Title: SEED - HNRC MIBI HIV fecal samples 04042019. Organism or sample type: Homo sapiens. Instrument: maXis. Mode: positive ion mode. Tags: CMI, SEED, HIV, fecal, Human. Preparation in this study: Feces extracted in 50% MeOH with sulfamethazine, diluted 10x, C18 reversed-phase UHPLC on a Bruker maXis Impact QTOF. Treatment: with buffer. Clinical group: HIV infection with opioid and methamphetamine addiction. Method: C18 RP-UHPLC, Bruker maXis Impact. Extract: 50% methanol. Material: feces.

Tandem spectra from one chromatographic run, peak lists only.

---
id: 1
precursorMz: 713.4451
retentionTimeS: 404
mz: [133.0871,713.4450]
intensity: [1,100]

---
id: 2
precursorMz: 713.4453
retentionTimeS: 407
mz: [133.0875,713.4450]
intensity: [1,100]

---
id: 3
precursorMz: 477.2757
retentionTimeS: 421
mz: [87.0448,133.0855,165.0911,214.1218,233.1900,241.1071,419.2552,474.2673,474.7684,477.2752]
intensity: [4,2,3,2,2,3,2,3,4,100]

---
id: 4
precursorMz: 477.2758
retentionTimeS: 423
mz: [87.0448,121.0685,165.0906,233.1928,290.1758,373.1827,407.2061,451.2306,475.3211,477.2749]
intensity: [6,3,5,3,2,3,6,2,3,100]

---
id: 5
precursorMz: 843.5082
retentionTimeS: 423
mz: [87.0450,233.1899,234.1961,277.2184,278.2181,839.5566,840.5620,841.5569,843.5079]
intensity: [1,1,1,1,1,1,2,1,100]

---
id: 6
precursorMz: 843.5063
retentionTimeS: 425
mz: [87.0461,89.0609,133.0888,277.2180,412.2854,823.5374,839.5576,840.5582,841.5631,843.5080]
intensity: [2,1,1,1,1,1,1,2,1,100]

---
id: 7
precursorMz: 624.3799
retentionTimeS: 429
mz: [477.9905,540.0073,622.0291,624.3807]
intensity: [4,12,100,98]

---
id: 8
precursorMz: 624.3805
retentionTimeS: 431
mz: [477.9903,540.0069,558.0167,622.0287,624.3806]
intensity: [5,12,4,100,46]

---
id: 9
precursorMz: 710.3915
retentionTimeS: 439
mz: [130.0341,133.0883,147.0831,233.1881,277.2137,651.4144,707.4418,708.5079,710.3907]
intensity: [1,2,1,1,1,2,1,1,100]

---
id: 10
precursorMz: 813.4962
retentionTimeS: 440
mz: [101.0616,233.1900,277.2202,809.5478,810.5457,813.4973]
intensity: [3,1,1,1,1,100]

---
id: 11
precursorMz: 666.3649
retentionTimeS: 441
mz: [89.0627,121.0669,133.0857,177.1140,233.1900,277.2152,607.3894,663.4246,666.3650]
intensity: [1,1,1,1,2,1,2,2,100]

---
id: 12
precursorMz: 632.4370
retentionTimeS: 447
mz: [101.0611,102.0651,121.0671,133.0851,165.0901,233.1406,233.1890,277.2155,278.2200,632.4363]
intensity: [100,6,7,6,9,6,24,27,7,38]

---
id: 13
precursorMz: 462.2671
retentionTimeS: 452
mz: [128.9551,208.0449,209.0388,310.3239,311.3314,444.2552,445.2570,446.2510,462.2673]
intensity: [6,48,4,14,5,80,18,7,100]

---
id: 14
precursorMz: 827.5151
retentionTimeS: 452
mz: [115.0766,165.0947,741.3507,824.5676,825.4456,827.5128]
intensity: [2,1,1,1,1,100]

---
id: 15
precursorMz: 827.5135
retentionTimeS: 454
mz: [115.0763,128.9532,827.5116]
intensity: [3,1,100]

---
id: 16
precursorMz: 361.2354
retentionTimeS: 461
mz: [81.0715,95.0504,361.2359]
intensity: [6,11,100]

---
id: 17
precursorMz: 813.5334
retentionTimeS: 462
mz: [133.0869,163.0766,184.0725,581.3707,810.5626,811.5781,813.5333]
intensity: [1,2,1,1,2,1,100]

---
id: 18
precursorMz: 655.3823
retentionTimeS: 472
mz: [129.0906,653.3698,653.4102,655.3821]
intensity: [5,3,3,100]

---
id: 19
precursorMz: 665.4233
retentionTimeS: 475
mz: [129.0919,130.0974,133.0871,177.1157,233.1907,277.2162,325.2169,647.4390,663.4557,665.4233]
intensity: [2,1,1,1,2,1,1,1,1,100]

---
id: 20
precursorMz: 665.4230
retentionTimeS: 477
mz: [129.0926,133.0879,277.2164,361.2370,665.4261]
intensity: [3,4,5,3,100]

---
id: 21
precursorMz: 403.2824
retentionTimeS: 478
mz: [319.1944,403.2814]
intensity: [7,100]

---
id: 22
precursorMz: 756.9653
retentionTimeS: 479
mz: [177.0892,403.2798,712.9386,713.4357,754.4706,756.9670]
intensity: [7,8,7,7,6,100]

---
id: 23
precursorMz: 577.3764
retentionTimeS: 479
mz: [197.1181,233.1905,255.1221,277.2227,403.2879,577.3759]
intensity: [1,2,1,1,1,100]

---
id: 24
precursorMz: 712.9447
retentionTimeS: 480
mz: [89.0616,133.0895,177.1140,525.2954,668.9142,709.4597,710.4637,712.9435]
intensity: [4,4,3,3,6,3,3,100]

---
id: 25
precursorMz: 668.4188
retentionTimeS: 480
mz: [89.0596,133.0878,140.0660,177.1154,213.0980,283.1409,463.2499,665.4286,666.4387,668.4167]
intensity: [2,4,1,2,2,1,1,11,6,100]

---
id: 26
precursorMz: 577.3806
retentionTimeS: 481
mz: [121.0681,233.1940,577.3809]
intensity: [4,2,100]

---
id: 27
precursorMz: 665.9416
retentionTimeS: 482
mz: [133.0875,177.0989,234.1946,239.1137,277.2239,522.5349]
intensity: [78,100,33,27,44,29]

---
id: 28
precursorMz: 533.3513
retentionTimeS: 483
mz: [80.9512,119.0890,133.0855,167.0669,195.0986,233.1940,533.3505]
intensity: [1,2,1,1,2,2,100]

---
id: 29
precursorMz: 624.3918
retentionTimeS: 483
mz: [477.9924,540.0113,622.0344,624.3906]
intensity: [5,11,100,8]

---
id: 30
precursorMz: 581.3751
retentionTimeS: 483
mz: [133.0900,239.1133,578.3758,579.3826,581.3732]
intensity: [4,3,14,7,100]

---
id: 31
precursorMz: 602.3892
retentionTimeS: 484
mz: [89.0631,133.0895,177.0926,177.1155,600.3876]
intensity: [84,71,73,100,68]

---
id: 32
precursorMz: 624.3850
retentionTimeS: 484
mz: [477.9899,540.0072,558.0164,622.0287,624.3831]
intensity: [5,12,4,100,5]

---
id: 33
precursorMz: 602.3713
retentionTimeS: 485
mz: [133.0861,177.1125,213.0917,599.3596,599.8602,602.3704]
intensity: [5,1,2,2,1,100]

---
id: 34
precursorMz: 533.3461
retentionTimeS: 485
mz: [120.9682,164.0093,282.2811,533.3466]
intensity: [8,5,5,100]

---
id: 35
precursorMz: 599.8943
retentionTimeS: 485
mz: [89.0599]
intensity: [100]

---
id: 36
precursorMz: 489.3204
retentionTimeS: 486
mz: [165.0967,486.3573,489.3191]
intensity: [3,2,100]

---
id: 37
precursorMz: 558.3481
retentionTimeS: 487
mz: [128.9545,177.1147,185.9897,556.3565,558.3441]
intensity: [3,3,6,3,100]

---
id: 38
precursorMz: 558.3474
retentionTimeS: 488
mz: [89.0593,124.9381,128.9543,177.1083,185.9897,287.1390,337.2422,556.3505,558.3448]
intensity: [4,4,6,4,5,4,4,7,100]

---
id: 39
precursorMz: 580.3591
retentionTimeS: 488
mz: [128.9550,577.3692,580.3574]
intensity: [9,6,100]

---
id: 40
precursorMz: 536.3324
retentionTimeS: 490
mz: [119.0861,120.9682,142.0298,164.0101,497.2775,533.3467,536.3320]
intensity: [4,7,5,11,5,8,100]

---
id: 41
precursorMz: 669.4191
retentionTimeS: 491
mz: [667.4047,667.9037,669.4162]
intensity: [15,11,100]

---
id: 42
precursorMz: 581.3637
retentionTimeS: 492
mz: [301.2143,581.3662]
intensity: [9,100]

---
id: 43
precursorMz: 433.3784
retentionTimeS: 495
mz: [90.9763,433.3760]
intensity: [5,100]

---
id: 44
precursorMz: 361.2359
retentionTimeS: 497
mz: [359.2195,361.2360]
intensity: [4,100]

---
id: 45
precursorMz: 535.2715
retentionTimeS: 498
mz: [223.0630,355.0706,400.2826,433.2018,435.2537,447.2185,506.2467,507.2809,508.2862,535.2703]
intensity: [2,3,3,3,4,9,3,13,3,100]

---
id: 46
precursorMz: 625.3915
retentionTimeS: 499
mz: [477.9899,540.0064,622.0283,623.0316,625.3932]
intensity: [5,13,100,26,6]

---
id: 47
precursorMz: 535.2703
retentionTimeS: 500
mz: [223.0672,233.1906,282.2807,355.0645,435.2518,436.2596,447.2253,448.2163,507.2757,535.2703]
intensity: [3,3,5,5,4,5,7,4,11,100]

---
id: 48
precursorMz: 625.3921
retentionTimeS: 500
mz: [477.9887,540.0062,622.0284,623.0313,625.3914]
intensity: [4,13,100,26,6]

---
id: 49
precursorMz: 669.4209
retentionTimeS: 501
mz: [328.2276,667.5692,667.9031,669.4191]
intensity: [3,4,5,100]

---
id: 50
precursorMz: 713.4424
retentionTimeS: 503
mz: [133.0840,327.2281,713.4412]
intensity: [5,7,100]

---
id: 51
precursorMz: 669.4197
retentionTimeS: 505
mz: [80.9510,568.8443,613.4025,667.3934,669.4186]
intensity: [4,4,3,6,100]

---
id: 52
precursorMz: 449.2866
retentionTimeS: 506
mz: [128.9544,447.3946,449.2899]
intensity: [4,52,100]

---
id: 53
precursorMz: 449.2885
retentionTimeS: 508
mz: [447.2776,447.3939,449.2878]
intensity: [4,19,100]

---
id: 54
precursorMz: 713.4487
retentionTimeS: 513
mz: [128.9559,682.4216,692.5631,694.5778,695.5834,711.4368,711.9315,713.4420]
intensity: [5,5,12,32,10,21,7,100]

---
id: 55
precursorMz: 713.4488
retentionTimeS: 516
mz: [242.8475,255.2128,694.5762,695.5729,696.5677,711.4416,713.4411]
intensity: [5,6,29,21,6,7,100]

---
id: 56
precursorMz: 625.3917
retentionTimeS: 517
mz: [477.9897,540.0068,558.0154,622.0284,623.0313,625.3928]
intensity: [5,13,5,100,26,5]

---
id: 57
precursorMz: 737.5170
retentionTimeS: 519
mz: [114.0210,133.0862,641.4181,668.9059,734.4792,734.9543,735.4724,737.5151]
intensity: [3,4,3,3,5,3,5,100]

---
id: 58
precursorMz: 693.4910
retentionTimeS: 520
mz: [112.0731,184.8893,233.1873,660.4118,676.5604,689.9340,690.4291,690.9255,691.4940,693.4890]
intensity: [2,2,3,3,6,2,7,7,2,100]

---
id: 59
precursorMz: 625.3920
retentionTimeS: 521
mz: [477.9910,540.0075,622.0295,623.0309,625.3926]
intensity: [5,12,100,23,7]

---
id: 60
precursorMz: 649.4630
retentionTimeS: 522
mz: [226.2552,227.2557,254.2128,262.2544,547.3382,645.8936,646.4003,646.8938,647.4014,649.4659]
intensity: [5,2,3,3,3,2,15,4,3,100]

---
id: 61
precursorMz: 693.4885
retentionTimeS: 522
mz: [199.0971,226.2545,227.2598,268.2755,676.5709,677.5643,690.4214,693.4944]
intensity: [6,18,6,15,10,7,7,100]

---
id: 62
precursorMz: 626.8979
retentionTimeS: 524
mz: [623.0286,623.3921,623.9012,624.0314,624.3838,624.8899,625.0306,625.3924,626.8970]
intensity: [15,6,4,51,8,6,4,100,78]

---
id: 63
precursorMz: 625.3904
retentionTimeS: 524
mz: [477.9903,540.0063,622.0285,623.0317,625.3916]
intensity: [5,13,100,27,7]

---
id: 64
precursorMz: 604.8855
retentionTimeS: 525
mz: [183.1750,233.1915,254.2114,298.2390,502.8123,503.3181,602.3743,602.8751,603.3745,604.8844]
intensity: [3,3,3,3,7,2,11,6,2,100]

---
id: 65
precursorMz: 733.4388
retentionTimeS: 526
mz: [121.0666,133.0852,175.0969,226.2530,233.1902,277.1365,277.2191,703.4398,733.4447]
intensity: [4,7,4,5,13,4,7,5,100]

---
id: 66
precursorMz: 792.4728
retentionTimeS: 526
mz: [89.0612,133.0882,233.1888,277.2144,451.2339,789.5641,789.9926,790.4943,790.5607,792.4722]
intensity: [6,3,3,5,3,52,3,4,48,100]

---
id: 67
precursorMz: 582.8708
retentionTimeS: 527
mz: [254.2141,298.2386,480.7988,481.2922,580.3624,580.8590,581.3669,582.8718]
intensity: [3,4,5,4,11,7,73,100]

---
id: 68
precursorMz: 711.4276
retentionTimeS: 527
mz: [80.9516,165.0886,233.1958,277.2150,399.7366,407.2033,694.5801,708.4608,708.9707,711.4292]
intensity: [3,3,9,6,3,4,6,4,3,100]

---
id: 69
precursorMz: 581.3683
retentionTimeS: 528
mz: [159.1187,254.2128,298.2412,480.7954,481.2993,579.3691,581.3652]
intensity: [2,4,3,14,4,6,100]

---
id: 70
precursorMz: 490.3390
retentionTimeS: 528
mz: [208.0452,209.0475,472.3250,473.3293,474.3260]
intensity: [10,5,100,30,9]

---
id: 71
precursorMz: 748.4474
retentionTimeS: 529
mz: [121.0645,233.1907,277.2164,363.1794,407.2079,451.2263,711.4296,745.9671,746.4574,748.4474]
intensity: [4,5,3,1,3,2,2,2,2,100]

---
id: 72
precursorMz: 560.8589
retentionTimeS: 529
mz: [133.0831,254.2111,298.2356,458.7813,459.2873,504.7979,558.3475,558.8459,560.8587]
intensity: [1,1,4,6,4,2,6,7,100]

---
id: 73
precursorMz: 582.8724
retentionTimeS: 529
mz: [580.8654,581.3645,582.8721]
intensity: [5,100,43]

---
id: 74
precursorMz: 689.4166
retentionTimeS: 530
mz: [165.0912,233.1908,277.2172,333.1958,451.2351,633.1572,634.1506,659.4064,686.9428,689.4161]
intensity: [3,4,5,4,3,3,2,2,2,100]

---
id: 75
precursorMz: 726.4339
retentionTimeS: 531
mz: [117.0932,121.0666,165.0933,233.1903,234.1926,277.2152,407.2016,451.2337,724.4681,726.4336]
intensity: [1,1,2,4,1,3,2,3,1,100]

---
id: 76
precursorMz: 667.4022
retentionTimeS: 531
mz: [89.0596,121.0633,133.0889,233.1885,333.6992,377.2256,451.2294,637.8947,664.9294,667.4034]
intensity: [3,2,3,2,2,2,2,2,3,100]

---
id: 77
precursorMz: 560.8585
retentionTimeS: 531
mz: [254.2197,458.7798,459.2859,558.3461,558.8519,559.1361,559.3478,560.8584]
intensity: [5,4,4,8,8,4,4,100]

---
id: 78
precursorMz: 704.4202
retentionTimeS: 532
mz: [121.0651,165.0922,233.1889,277.2149,407.2055,452.2306,667.4055,669.4118,701.9387,704.4202]
intensity: [2,3,4,4,3,1,1,1,2,100]

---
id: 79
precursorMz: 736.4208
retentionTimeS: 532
mz: [165.0925,233.1914,268.2772,277.2166,669.4160,704.4225,704.9242,713.4499,734.4292,736.4191]
intensity: [4,5,4,4,4,12,8,4,4,100]

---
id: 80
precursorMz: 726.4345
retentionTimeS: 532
mz: [133.0868,147.0817,233.1903,277.2184,407.2019,451.2301,645.3856,682.4110,723.4559,726.4342]
intensity: [3,4,5,5,3,3,3,4,2,100]

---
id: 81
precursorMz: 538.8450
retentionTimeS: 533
mz: [282.2806,537.3382,538.8470]
intensity: [6,100,30]

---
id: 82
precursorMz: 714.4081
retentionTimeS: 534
mz: [233.1895,277.2153,669.4163,682.4126,682.9166,683.4175,694.5748,711.9220,712.4200,714.4081]
intensity: [5,3,5,6,5,4,6,3,3,100]

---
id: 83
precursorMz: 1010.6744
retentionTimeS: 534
mz: [133.0881,254.2112,255.2161,298.2368,299.2433,387.2970,989.6972,990.6982,1007.6653,1010.6751]
intensity: [1,3,1,1,1,1,2,1,1,100]

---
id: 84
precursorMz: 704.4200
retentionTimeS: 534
mz: [133.0880,277.2177,407.2052,451.2255,495.2578,566.5564,660.4044,660.8964,669.4203,704.4209]
intensity: [3,6,3,3,4,4,3,2,4,100]

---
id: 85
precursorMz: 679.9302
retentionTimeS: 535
mz: [121.0660,133.0870,165.0950,233.1913,277.2160,363.1767,407.1987,451.2275,452.2288,495.2600]
intensity: [40,44,36,100,36,32,41,39,38,48]

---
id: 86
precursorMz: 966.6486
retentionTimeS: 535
mz: [254.2112,255.2148,298.2383,299.2411,945.6743,946.6688,966.6479]
intensity: [3,2,1,1,1,1,100]

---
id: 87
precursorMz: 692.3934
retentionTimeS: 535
mz: [233.1894,625.3889,660.3964,660.9001,661.3995,669.4181,678.5765,690.3909,690.8918,692.3934]
intensity: [5,4,10,6,4,5,3,3,4,100]

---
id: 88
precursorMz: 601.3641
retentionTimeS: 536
mz: [121.0674,149.0984,165.0914,233.1928,266.2858,277.2129,311.1822,451.2345,598.4536,601.3624]
intensity: [3,1,1,3,1,1,1,1,2,100]

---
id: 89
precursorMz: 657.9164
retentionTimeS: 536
mz: [121.0654,165.0917,233.1901,277.2144,304.1977,407.1997,597.4419,598.4460,625.3972,657.9113]
intensity: [57,29,100,78,22,32,29,33,22,28]

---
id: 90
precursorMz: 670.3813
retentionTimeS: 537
mz: [233.1909,277.2153,581.3629,625.3931,638.3890,638.8783,639.3801,667.8739,668.3934,670.3813]
intensity: [5,4,2,5,4,3,2,2,2,100]

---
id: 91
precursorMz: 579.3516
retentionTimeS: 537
mz: [119.0855,121.0644,133.0877,177.1263,233.1931,277.2209,374.2031,408.1982,447.2543,579.3503]
intensity: [1,2,2,1,3,2,1,1,1,100]

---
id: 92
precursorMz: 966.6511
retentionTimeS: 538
mz: [215.1464,254.2099,255.2168,299.2398,763.5064,945.6673,946.6630,962.6336,964.6384,966.6484]
intensity: [1,2,2,1,1,1,1,1,1,100]

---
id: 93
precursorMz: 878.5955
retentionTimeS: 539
mz: [254.2130,255.2151,878.5963]
intensity: [1,1,100]

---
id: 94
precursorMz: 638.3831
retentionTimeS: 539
mz: [121.0661,147.0809,233.1918,277.2174,363.1768,582.3756,625.3994,635.1510,636.5745,638.3802]
intensity: [5,3,5,5,3,3,3,5,5,100]

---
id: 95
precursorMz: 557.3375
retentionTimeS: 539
mz: [103.0406,161.1359,165.0928,184.8906,223.0683,233.1881,463.2686,501.7751,557.3365]
intensity: [2,2,3,4,2,2,2,2,100]

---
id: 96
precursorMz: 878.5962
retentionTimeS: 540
mz: [254.2141,255.2180,878.5963]
intensity: [1,1,100]

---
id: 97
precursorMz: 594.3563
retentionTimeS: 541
mz: [121.0704,147.0822,184.8902,233.1930,234.1948,277.2151,451.2307,537.3414,581.3500,594.3553]
intensity: [1,1,2,1,1,1,1,1,1,100]

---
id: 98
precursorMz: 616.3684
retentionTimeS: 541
mz: [277.2172,331.9537,393.9715,415.9700,455.9872,475.9937,477.9904,540.0065,558.0200,616.3676]
intensity: [4,5,6,6,4,9,8,22,12,100]

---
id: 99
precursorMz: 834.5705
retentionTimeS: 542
mz: [254.2131,255.2169,834.5701]
intensity: [1,1,100]

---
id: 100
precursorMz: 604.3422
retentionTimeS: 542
mz: [89.0619,121.0665,233.1907,277.2190,537.3332,572.3410,581.3638,582.3697,602.3365,604.3420]
intensity: [2,2,6,2,4,3,6,2,2,100]
